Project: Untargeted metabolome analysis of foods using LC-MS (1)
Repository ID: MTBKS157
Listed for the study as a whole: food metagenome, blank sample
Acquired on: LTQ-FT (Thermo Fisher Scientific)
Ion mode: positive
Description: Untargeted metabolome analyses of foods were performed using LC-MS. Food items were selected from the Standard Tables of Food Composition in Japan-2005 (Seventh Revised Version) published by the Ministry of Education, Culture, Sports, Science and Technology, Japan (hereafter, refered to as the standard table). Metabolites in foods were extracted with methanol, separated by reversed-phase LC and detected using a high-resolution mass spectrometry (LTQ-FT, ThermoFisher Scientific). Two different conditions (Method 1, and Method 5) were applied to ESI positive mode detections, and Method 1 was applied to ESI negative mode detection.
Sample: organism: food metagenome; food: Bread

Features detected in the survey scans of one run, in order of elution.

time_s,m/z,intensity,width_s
2127,818.733,2.3e4,16
2129,889.047,7.7e4,14
2131,690.526,3.0e4,12
2131,792.448,2.3e4,10
2133,594.839,5.7e4,12
2133,594.588,5.4e4,10
2133,710.632,5.3e4,12
2133,728.174,2.5e4,12
2135,710.883,7.5e4,21
2135,849.202,6.0e4,12
2135,849.035,2.8e4,16
2135,1019.244,2.8e4,8
2135,947.508,2.3e4,10
2137,618.315,6.2e4,12
2139,1209.216,4.0e4,16
2139,588.246,3.1e4,14
2141,1208.613,7.4e4,13
2141,538.067,2.9e4,12
2141,1007.345,2.6e4,12
2141,538.317,2.4e4,8
2143,1208.814,7.4e4,13
2143,1209.015,5.7e4,16
2143,1208.412,3.8e4,13
2143,690.513,3.2e4,20
2145,659.659,6.9e4,18
2145,613.794,3.1e4,16
2147,616.597,2.6e4,11
2147,670.076,2.6e4,10
2147,795.810,2.3e4,10
2151,613.318,4.6e4,16
2151,613.117,3.6e4,10
2151,690.534,3.4e4,27
2151,613.810,3.3e4,19
2151,766.395,3.1e4,12
2151,789.176,2.4e4,23
2153,613.518,4.7e4,10
2153,435.769,3.9e4,12
2153,613.719,2.8e4,10
2153,766.646,2.2e4,10
2155,431.900,5.2e4,14
2155,638.776,4.9e4,18
2155,709.052,3.7e4,14
2157,651.361,8.8e4,14
2157,638.525,3.7e4,18
2163,696.947,3.1e4,14
2165,697.148,3.8e4,12
2165,697.348,3.4e4,10
2165,743.153,2.4e4,14
2167,696.950,2.9e4,14
2167,370.913,2.6e4,12
2167,696.749,2.4e4,14
2167,841.934,2.2e4,7
2168,539.323,9.0e4,14
2168,691.080,4.0e4,12
2168,690.830,3.3e4,12
2168,670.545,2.6e4,14
2170,779.582,5.5e4,10
2170,779.783,4.8e4,12
2170,779.982,4.3e4,10
2170,670.745,3.5e4,12
2170,670.345,3.0e4,12
2170,779.382,2.3e4,12
2172,690.564,2.8e4,14
2172,613.839,2.6e4,14
2174,702.388,1.1e5,10
2174,613.812,3.0e4,14
2174,755.082,2.7e4,12
2176,801.676,8.7e4,10
2176,641.848,3.2e4,10
2178,801.426,9.2e4,14
2178,801.175,5.2e4,12
2178,1094.217,4.0e4,12
2180,1094.553,3.9e4,14
2180,698.641,3.8e4,12
2180,690.536,3.0e4,12
2180,1094.888,2.9e4,14
2180,771.689,2.5e4,14
2180,698.892,2.5e4,12
2180,1094.052,2.4e4,12
2180,680.766,2.2e4,14
2182,765.374,1.1e5,10
2182,765.775,8.1e4,12
2182,765.976,5.9e4,10
2182,765.174,5.6e4,10
2182,600.681,4.9e4,12
2182,956.720,3.8e4,8
2182,680.967,2.9e4,8
2184,765.575,8.6e4,12
2184,450.762,6.1e4,12
2184,451.013,5.3e4,12
2184,956.468,3.7e4,10
2184,1094.720,2.8e4,20
2184,675.729,2.3e4,12
2186,760.662,7.6e4,15
2186,1091.225,4.5e4,13
2186,650.535,2.3e4,12
2188,760.912,1.1e5,15
2188,650.136,3.8e4,14
2188,1003.893,3.6e4,29
2188,683.361,2.9e4,8
2188,1086.221,2.3e4,14
2190,575.341,1.2e5,13
2190,650.749,3.4e4,13
2190,651.348,2.6e4,15
2192,698.317,5.3e4,13
2192,651.151,4.9e4,13
2192,1003.606,4.4e4,21
2192,650.950,4.2e4,11
2192,583.320,2.7e4,9
2192,872.646,2.4e4,13
2194,698.518,1.0e5,11
2194,698.718,9.2e4,11
2194,773.173,5.5e4,13
2194,873.146,5.3e4,11
2194,772.922,5.0e4,13
2194,699.117,4.8e4,13
2194,619.140,3.0e4,19
2194,873.647,2.7e4,11
2196,618.338,1.0e5,13
2196,618.941,9.5e4,11
2196,732.408,6.3e4,13
2196,698.917,6.3e4,15
2196,461.432,5.9e4,9
2196,872.896,4.5e4,13
2196,1003.749,4.0e4,21
2196,553.703,2.5e4,13
2198,692.397,1.2e5,13
2198,554.320,9.7e4,11
2198,732.157,5.3e4,11
2198,613.830,4.8e4,5
2198,772.672,3.5e4,19
2198,1004.035,3.0e4,33
2198,672.102,3.0e4,9
2198,552.449,2.5e4,11
2198,639.335,2.3e4,9
2198,709.572,2.3e4,11
2199,585.928,9.3e4,17
2199,586.530,6.6e4,15
2199,461.599,4.1e4,15
2199,921.859,2.9e4,15
2199,586.730,2.9e4,13
2199,709.323,2.6e4,9
2199,794.659,2.5e4,11
2199,635.929,2.5e4,11
2199,671.852,2.2e4,11
2201,690.547,3.7e4,46
2201,692.643,3.5e4,17
2201,613.821,3.4e4,23
2201,789.191,2.6e4,45
2201,488.608,2.4e4,9
2205,613.804,3.5e4,25
2205,690.527,3.2e4,27
2205,723.391,2.6e4,15
2205,789.169,2.4e4,23
2205,320.161,2.3e4,19
2205,510.796,2.2e4,13
2207,706.310,3.4e4,18
2207,711.136,2.6e4,10
2207,706.712,2.5e4,10
2209,766.406,1.1e5,12
2209,1149.109,3.8e4,14
2209,706.509,3.2e4,14
2209,820.897,2.3e4,20
2213,669.071,2.7e4,15
2215,669.322,3.5e4,12
2215,820.563,2.6e4,27
2215,503.972,2.6e4,10
2215,579.320,2.3e4,12
2217,812.395,6.8e4,10
2217,812.798,4.6e4,10
2217,812.596,4.5e4,10
2219,812.194,6.4e4,10
2219,674.054,4.1e4,10
2219,820.732,2.6e4,24
2219,812.997,2.3e4,8
2221,505.792,3.5e4,10
2221,506.043,3.3e4,6
2223,727.765,2.7e4,14
2223,572.926,2.4e4,20
2227,843.971,2.8e4,14
2227,552.434,2.2e4,14
2231,687.898,5.6e4,15
2231,530.289,2.4e4,11
2233,837.425,2.5e4,9
2235,704.757,1.2e5,13
2235,690.545,4.3e4,5
2235,613.819,4.0e4,5
2235,705.353,3.5e4,14
2235,880.696,3.4e4,11
2235,880.946,3.2e4,11
2235,423.225,2.6e4,14
2235,540.077,2.4e4,11
2237,705.158,8.4e4,13
2237,704.557,7.9e4,13
2237,1194.879,2.3e4,16
2238,779.942,4.5e4,11
2240,1024.042,6.7e4,26
2240,613.841,6.5e4,18
2240,690.565,5.5e4,9
2240,1024.190,5.5e4,32
